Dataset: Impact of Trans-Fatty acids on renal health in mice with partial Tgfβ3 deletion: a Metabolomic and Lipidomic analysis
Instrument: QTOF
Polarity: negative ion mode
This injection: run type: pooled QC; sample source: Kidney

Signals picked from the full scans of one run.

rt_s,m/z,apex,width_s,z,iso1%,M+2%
985,910.519,5.3e3,16,-,-,-
986,790.597,6.1e4,39,-,-,-
986,1175.775,4.1e3,13,1,84,37
987,806.591,2.9e4,31,1,45,-
987,858.593,5.9e3,41,1,49,-
988,780.557,6.3e3,18,1,53,26
993,726.544,2.0e4,23,1,45,-
993,737.557,9.8e3,28,1,51,-
994,856.605,2.5e4,39,1,44,-
995,750.546,2.0e5,15,1,43,11
995,886.525,6.3e3,16,-,-,-
996,818.531,1.8e4,16,1,50,15
997,744.555,2.0e4,18,1,44,14
998,878.603,7.1e4,15,1,50,36
999,946.588,4.0e3,19,1,49,-
1004,840.607,7.5e3,94,-,-,-
1006,753.558,4.8e3,34,-,-,-
1008,808.442,4.6e3,18,1,52,-
1008,753.490,4.2e3,21,1,54,-
1009,798.414,5.8e3,20,1,51,42
1009,779.489,5.6e3,19,-,-,-
1010,1032.719,4.2e3,13,1,59,-
1013,794.569,1.5e4,18,1,52,15
1015,638.573,7.6e3,11,1,41,11
1018,864.612,1.9e4,38,-,-,-
1019,900.594,6.8e3,39,-,-,-
1019,874.603,3.8e3,19,1,49,25
1022,832.608,7.7e4,32,1,47,13
1023,865.615,9.5e3,40,-,-,-
1025,901.596,3.9e3,35,1,40,-
1026,829.645,4.7e4,27,1,50,14
1027,862.605,1.3e4,17,-,-,-
1027,897.631,5.0e3,29,1,55,-
1028,813.543,4.0e3,111,-,-,-
1033,882.618,3.9e3,93,-,-,-
1034,1016.725,1.6e4,12,1,58,22
1035,828.656,6.3e3,13,-,-,-
1035,755.489,5.1e3,16,1,56,18
1037,774.414,6.1e3,15,1,47,43
1037,729.490,4.6e3,15,1,40,-
1038,849.669,5.0e3,32,-,-,-
1038,764.385,4.1e3,18,1,47,67
1041,776.559,2.3e4,17,1,46,-
1042,904.617,5.5e3,25,-,-,-
1044,817.639,3.8e3,32,1,55,-
1047,855.660,4.0e4,33,1,50,-
1052,892.619,3.2e4,15,1,52,20
1052,923.647,4.8e3,40,-,-,-
1053,664.589,3.7e4,12,1,42,10
1053,788.544,2.0e4,71,-,-,-
1053,763.505,6.5e3,13,1,48,-
1057,875.685,4.9e3,23,1,54,19
1058,728.560,1.0e4,18,1,39,18
1058,789.545,9.2e3,73,-,-,-
1061,858.622,5.8e3,48,-,-,-
1064,790.401,4.5e3,17,1,48,72
1066,800.428,6.6e3,20,1,52,42
1066,781.504,6.0e3,19,1,52,-
1066,779.576,4.8e3,19,-,-,-
1068,755.505,4.0e3,18,1,46,-
1069,690.605,3.4e4,13,1,46,11
1069,680.575,4.5e3,15,-,-,-
1069,707.594,3.8e3,13,1,46,-
1071,888.623,2.3e4,18,1,51,21
1071,1094.929,7.8e3,186,-,-,-
1071,779.502,7.2e3,16,1,51,-
1072,824.429,8.6e3,15,1,49,42
1072,810.455,6.4e3,20,-,-,-
1072,820.478,4.0e3,13,1,56,18
1073,834.458,7.9e3,13,1,57,-
1073,805.504,7.2e3,13,1,47,-
1073,854.671,6.4e3,14,-,-,-
1074,814.400,4.7e3,18,-,-,-
1079,843.659,8.5e3,24,1,56,20
1081,874.697,4.1e3,12,-,-,-
1084,1018.739,5.2e3,14,1,65,21
1084,792.610,3.9e3,45,1,51,-
1086,899.646,1.2e4,26,-,-,-
1087,831.661,1.2e5,23,1,48,12
1089,900.649,6.7e3,26,1,29,10
1090,309.963,5.0e3,384,-,-,-
1090,967.633,4.2e3,26,1,58,-
1099,678.604,7.4e3,12,1,53,17
1104,906.634,3.7e4,16,1,51,20
1106,755.493,4.3e3,13,-,-,-
1107,666.605,3.9e4,11,1,46,10
1107,765.521,7.6e3,11,1,47,-
1107,656.576,3.8e3,12,1,49,40
1115,383.982,1.3e4,376,-,-,-
1121,856.686,1.2e4,12,-,-,-
1129,857.677,9.9e4,58,1,48,-
1130,890.639,1.4e4,16,1,53,22
1131,925.662,1.1e4,60,1,53,-
1133,384.983,3.8e3,259,-,-,-
1141,682.591,7.4e3,12,1,46,45
1141,774.556,3.9e3,11,1,58,80
1142,692.621,9.1e4,12,1,45,10
1142,791.537,1.4e4,12,1,49,16
1142,781.508,8.0e3,12,1,55,44
1142,709.610,7.3e3,12,1,52,-
1146,846.678,9.0e3,44,-,-,-
1146,712.645,5.3e3,12,1,45,15
1149,845.675,1.7e4,43,-,-,-
1149,680.620,1.0e4,12,1,43,-
1150,458.002,3.8e3,226,-,-,-
1189,694.636,7.7e4,11,1,44,10
1189,793.552,1.1e4,11,1,46,16
1189,783.523,6.4e3,11,1,50,46
1189,711.626,5.1e3,11,1,52,20
1190,684.606,6.4e3,11,1,40,40
1194,859.691,7.3e4,42,1,49,14
1195,927.677,9.7e3,49,1,56,-
1229,373.954,4.8e3,246,-,-,-
1260,145.940,7.4e3,8,-,-,-
1260,235.927,5.9e3,73,-,-,-
1263,235.942,4.1e3,70,-,-,-
1271,235.942,3.8e3,6,-,-,-
1273,235.926,5.8e3,6,-,-,-
1281,100.934,2.5e4,1592,-,-,-
1339,189.932,9.6e3,367,-,-,-
1341,319.889,4.6e3,374,-,-,-
1342,101.951,1.7e4,430,-,-,-
1345,145.935,1.5e4,714,-,-,-
1347,57.962,3.8e3,177,-,-,-
1351,142.993,8.8e3,118,-,-,-
1356,144.992,8.5e3,88,-,-,-
1357,92.996,2.6e4,118,-,-,-
1358,244.985,1.2e4,73,-,-,-
1359,242.986,1.1e4,232,-,-,-
1361,194.989,1.5e4,82,1,6,-
1361,98.956,7.9e3,134,-,-,-
1361,294.985,5.5e3,75,1,21,-
1362,180.989,1.0e5,99,1,5,-
1362,381.980,5.7e3,411,-,-,-
1362,344.979,4.4e3,92,-,-,-
1363,130.993,1.2e5,92,-,-,-
1364,230.986,1.9e5,108,1,5,-
1364,228.990,5.0e3,129,-,-,-
1365,280.983,1.7e5,110,-,-,-
1365,612.955,4.5e3,68,1,20,-
1365,392.976,4.4e3,112,-,-,-
1366,330.980,9.5e4,244,1,7,-
1366,292.983,9.4e3,104,-,-,-
1366,462.965,5.3e3,51,-,-,-
1366,131.996,4.2e3,78,-,-,-
1366,662.952,4.0e3,72,-,-,-
1366,442.973,3.7e3,120,-,-,-
1367,380.977,7.2e4,409,-,-,-
1367,480.970,5.2e4,501,1,10,-
1367,562.958,6.0e3,41,-,-,-
1367,412.968,4.0e3,46,-,-,-
1367,394.976,3.9e3,118,-,-,-
1368,430.973,6.2e4,473,-,-,-
1368,530.967,4.1e4,785,-,-,-
1368,192.990,1.3e4,375,1,9,-
1368,512.961,6.9e3,47,1,14,-
1369,342.980,5.4e3,135,1,11,-
1370,594.963,1.5e4,626,1,15,-
1370,494.969,7.1e3,276,-,-,-
1371,281.986,1.0e4,105,-,-,-
1371,531.970,5.1e3,529,-,-,-
1372,118.993,3.8e3,800,-,-,-
1373,156.997,1.1e4,121,-,-,-
1373,444.972,4.3e3,156,-,-,-
1379,278.987,5.3e3,197,-,-,-
1380,544.966,1.1e4,478,1,15,6
1383,172.991,3.9e3,79,-,-,-
1384,431.976,5.6e3,461,-,-,-
1538,249.978,4.1e3,765,-,-,-
1557,91.913,6.9e3,494,-,-,-
1606,304.913,6.2e3,678,-,-,-
1611,101.941,1.6e4,804,-,-,-
1615,127.870,6.7e3,467,-,-,-
1621,125.873,9.2e3,480,-,-,-
1623,156.895,3.9e3,451,-,-,-
1625,180.973,6.8e3,10,-,-,-
1678,180.973,7.5e3,9,-,-,-
1725,136.984,6.1e3,348,-,-,-
1743,180.973,8.2e3,24,-,-,-
1787,134.865,4.4e3,335,-,-,-
1792,132.868,3.7e3,308,-,-,-
1794,180.973,8.5e3,30,-,-,-
1836,132.960,4.7e3,589,-,-,-
1847,180.973,7.7e3,6,-,-,-
1853,88.970,4.4e3,704,-,-,-
1856,373.953,4.3e3,196,-,-,-
1860,383.982,7.6e3,298,-,-,-
1878,180.974,8.2e3,31,-,-,-
1889,221.947,9.9e3,769,-,-,-
1893,101.950,8.1e3,38,-,-,-
1924,235.927,9.3e3,740,-,-,-
1932,112.986,2.4e4,568,-,-,-
1934,316.948,8.0e3,45,-,-,-
1934,119.036,7.0e3,605,-,-,-
1937,805.984,4.2e3,1096,-,-,-
1937,452.922,4.2e3,39,-,-,-
1939,520.909,4.3e3,35,1,17,-
1940,384.935,5.2e3,41,-,-,-
1940,588.897,4.3e3,32,-,-,-
1941,248.961,1.0e4,52,-,-,-
1943,394.891,5.2e3,60,-,-,-
1945,966.001,9.8e4,1214,1,18,-
1957,326.903,3.9e3,50,-,-,-
1960,213.056,2.3e4,7,-,-,-
1960,93.035,8.2e3,8,-,-,-
1961,121.029,2.5e4,7,1,7,-
1961,197.061,7.8e3,7,1,15,-
1961,92.027,7.2e3,8,-,-,-
1961,215.052,6.6e3,7,-,-,-
1961,317.082,6.0e3,8,1,23,-
1961,162.893,5.9e3,100,-,-,-
1961,151.040,5.1e3,8,-,-,-
1962,289.087,2.3e4,8,-,-,-
1962,101.950,1.1e4,82,-,-,-
1963,130.966,4.2e4,8,-,-,-
1963,304.914,2.2e4,5,-,-,-
1963,288.936,1.1e4,4,1,21,21
1963,409.108,8.8e3,8,1,24,17
1963,320.886,8.0e3,10,-,-,-
1963,319.889,7.2e3,4,-,-,-
1963,136.984,3.9e3,14,-,-,-
1964,174.956,6.6e4,11,1,4,-
1964,242.943,7.4e3,561,-,-,-
1964,132.868,3.9e3,15,-,-,-
1964,310.931,3.8e3,588,-,-,-
1965,347.093,1.1e4,9,1,27,-
1965,99.926,6.9e3,16,-,-,-
1965,144.992,4.6e3,22,-,-,-
1965,378.918,3.7e3,587,-,-,-
1966,290.091,4.6e3,8,-,-,-
1966,485.140,4.2e3,9,1,37,-
1968,96.961,7.7e3,13,-,-,-
1969,145.934,1.1e4,50,-,-,-
1972,248.961,1.0e4,33,-,-,-
1974,520.909,4.2e3,31,-,-,-
1975,316.948,7.9e3,30,-,-,-
1975,588.897,4.1e3,26,1,20,-
1975,452.922,3.9e3,28,-,-,-
1977,384.935,4.8e3,32,-,-,-
1987,104.929,4.2e3,36,-,-,-
1991,102.934,1.0e4,37,-,-,-
1992,102.975,4.4e3,325,-,-,-
2003,1033.990,3.4e5,798,1,18,3
2005,190.929,2.0e4,40,-,-,-
2006,102.949,2.7e4,37,1,5,-
2006,146.938,2.7e4,40,1,5,-
2006,58.959,7.9e3,14,-,-,-
2007,158.979,1.8e4,11,1,21,17
2008,320.886,1.7e4,9,-,-,-
2008,114.989,1.4e4,11,1,16,14
2008,319.890,8.7e3,7,-,-,-
2008,134.865,8.0e3,9,-,-,-
2009,174.956,9.2e4,8,-,-,-
2009,130.966,5.3e4,8,1,3,-
2009,304.914,3.3e4,7,-,-,-
2009,288.936,1.6e4,8,1,23,18
2009,132.868,6.5e3,9,-,-,-
2009,278.913,4.2e3,7,-,-,-
2010,794.949,3.2e4,62,1,17,-
2010,136.910,6.7e3,10,-,-,-
2010,434.871,4.6e3,6,-,-,-
2011,844.946,3.4e4,58,1,17,3
2011,894.942,2.9e4,52,1,17,-
2011,944.939,2.2e4,57,1,18,-
2011,780.950,1.8e4,61,-,-,-
2011,830.947,1.5e4,28,1,19,-
2011,126.881,1.3e4,13,-,-,-
2011,191.947,9.4e3,7,-,-,-
2011,128.878,8.1e3,14,-,-,-
2011,92.920,7.8e3,10,-,-,-
2011,164.928,5.4e3,10,-,-,-
2011,955.970,4.9e3,65,1,28,38
2011,217.862,4.9e3,7,-,-,-
2011,93.910,4.7e3,25,-,-,-
2011,135.903,4.7e3,20,-,-,-
2011,307.856,4.7e3,7,-,-,-
2011,180.900,4.2e3,11,-,-,-
2011,120.938,3.7e3,10,-,-,-
2012,880.943,9.4e3,26,1,19,-
2012,338.874,3.7e3,6,-,-,-
2013,378.981,4.4e3,7,-,-,-
2013,790.958,3.8e3,7,-,-,-
2014,280.984,1.5e5,8,1,5,-
2014,230.986,1.3e5,8,1,5,-
2014,130.993,1.1e5,12,1,3,-
2014,180.989,7.8e4,13,1,5,-
2014,98.956,9.0e3,12,-,-,-
2014,278.987,6.8e3,7,-,-,-
2014,328.983,6.7e3,6,-,-,-
2014,228.991,6.2e3,8,-,-,-
2014,172.991,6.1e3,6,-,-,-
2014,244.985,4.9e3,13,-,-,-
2014,890.951,4.3e3,8,-,-,-
2014,394.976,4.0e3,8,-,-,-
2014,672.955,3.9e3,7,-,-,-
2014,940.948,3.8e3,8,-,-,-
2014,840.955,3.8e3,7,-,-,-
2015,330.980,1.5e5,7,1,6,-
2015,380.977,1.5e5,7,1,8,-
2015,430.974,1.4e5,8,1,9,-
2015,480.971,1.1e5,8,1,9,-
2015,125.873,1.0e5,10,-,-,-
2015,160.842,9.6e4,6,1,2,89
2015,127.870,6.9e4,10,-,-,-
2015,197.808,4.1e4,4,-,-,-
2015,195.811,3.5e4,4,-,-,-
2015,164.836,2.7e4,6,-,-,-
2015,199.805,2.1e4,4,-,-,-
2015,544.966,2.0e4,10,1,12,-
2015,265.148,2.0e4,17,1,14,-
2015,156.996,1.9e4,8,1,8,-
2015,494.970,1.2e4,8,1,11,-
2015,110.978,1.1e4,7,-,-,-
2015,141.868,9.1e3,9,-,-,-
2015,215.887,8.7e3,5,-,-,-
2015,181.838,7.3e3,4,-,-,-
2015,118.993,7.3e3,30,-,-,-
2015,444.973,7.0e3,7,-,-,-
2015,144.872,6.9e3,6,-,-,-
2015,179.841,6.9e3,4,-,-,-
2015,123.878,6.5e3,10,-,-,-
2015,143.865,5.9e3,9,-,-,-
2015,273.827,5.6e3,4,-,-,-
2015,297.153,5.6e3,15,1,21,-
2015,357.827,5.4e3,4,-,-,-
2015,275.824,5.3e3,4,-,-,-
2015,405.828,4.9e3,4,-,-,-
2015,158.847,4.9e3,6,-,-,-
2015,238.859,4.8e3,8,-,-,-
2015,355.831,4.7e3,4,-,-,-
2015,233.861,4.6e3,10,-,-,-
2015,201.802,4.5e3,4,-,-,-
2015,407.824,4.4e3,4,-,-,-
2015,146.869,4.4e3,5,-,-,-
2015,600.969,4.2e3,19,-,-,-
2016,530.968,8.8e4,12,1,10,-
2016,580.964,6.4e4,15,1,11,-
2016,630.961,4.7e4,16,1,15,-
2016,694.957,4.0e4,21,1,13,2
2016,644.960,3.6e4,17,1,14,-
2016,594.963,2.8e4,13,1,15,-
2016,311.169,2.0e4,15,1,22,6
2016,289.906,1.5e4,5,1,15,70
2016,129.868,1.1e4,11,-,-,-
2016,363.925,8.4e3,7,1,27,75
2016,309.174,8.3e3,14,1,17,-
2016,168.989,8.3e3,20,-,-,-
2016,200.864,7.1e3,5,-,-,-
2016,217.884,5.7e3,6,-,-,-
2016,888.936,5.0e3,17,-,-,-
2016,353.202,4.4e3,15,1,19,-
2016,202.860,4.4e3,6,-,-,-
2016,216.894,4.2e3,6,-,-,-
2016,650.966,3.9e3,20,-,-,-
2017,325.185,4.4e4,11,1,19,5
2017,744.953,4.0e4,23,1,15,-
2017,680.958,3.6e4,18,1,15,-
2017,339.200,9.3e3,14,1,23,-
2017,181.926,8.4e3,14,-,-,-
2017,254.937,8.3e3,15,1,25,34
2017,180.917,4.8e3,15,-,-,-
2018,730.954,2.5e4,28,1,18,-
2018,373.954,1.6e4,13,1,24,38
2018,293.180,8.6e3,16,1,16,-
2018,299.935,6.4e3,16,1,19,43
2018,838.940,6.4e3,21,-,-,-
2018,328.956,6.1e3,15,1,30,-
2018,225.916,4.6e3,22,-,-,-
2019,91.913,1.1e4,23,-,-,-
2019,134.865,5.6e3,9,-,-,-
2025,588.956,1.6e4,15,1,14,-
2025,688.950,1.5e4,16,1,16,-
2026,638.953,1.6e4,16,1,14,-
2026,538.959,1.4e4,15,1,15,-
2026,200.998,3.8e3,130,-,-,-
2026,166.994,3.7e3,49,-,-,-
2027,738.946,1.2e4,21,1,17,-
2027,488.963,1.1e4,15,1,12,-
2027,438.966,8.2e3,16,-,-,-
2027,154.991,5.4e3,159,-,-,-
2028,136.984,3.3e4,128,-,-,-
2029,180.973,3.3e4,127,-,-,-
2029,154.975,1.3e4,178,-,-,-
2030,226.998,1.5e4,147,-,-,-
2030,788.943,8.2e3,33,1,18,-
2030,388.969,5.1e3,19,-,-,-
2032,147.965,5.9e3,95,-,-,-
2032,108.989,4.4e3,145,-,-,-
2033,352.858,5.6e3,84,1,19,-
2034,155.989,7.8e3,26,-,-,-
2036,110.984,1.4e4,135,-,-,-
2036,236.953,8.2e3,30,-,-,-
2037,235.944,9.5e3,108,-,-,-
2062,229.011,5.4e3,260,-,-,-
2062,128.975,4.3e3,135,-,-,-
2067,303.030,4.6e3,259,-,-,-
2079,248.081,3.8e3,82,-,-,-
2391,121.030,4.7e3,7,-,-,-
2393,213.056,8.0e3,7,1,12,-
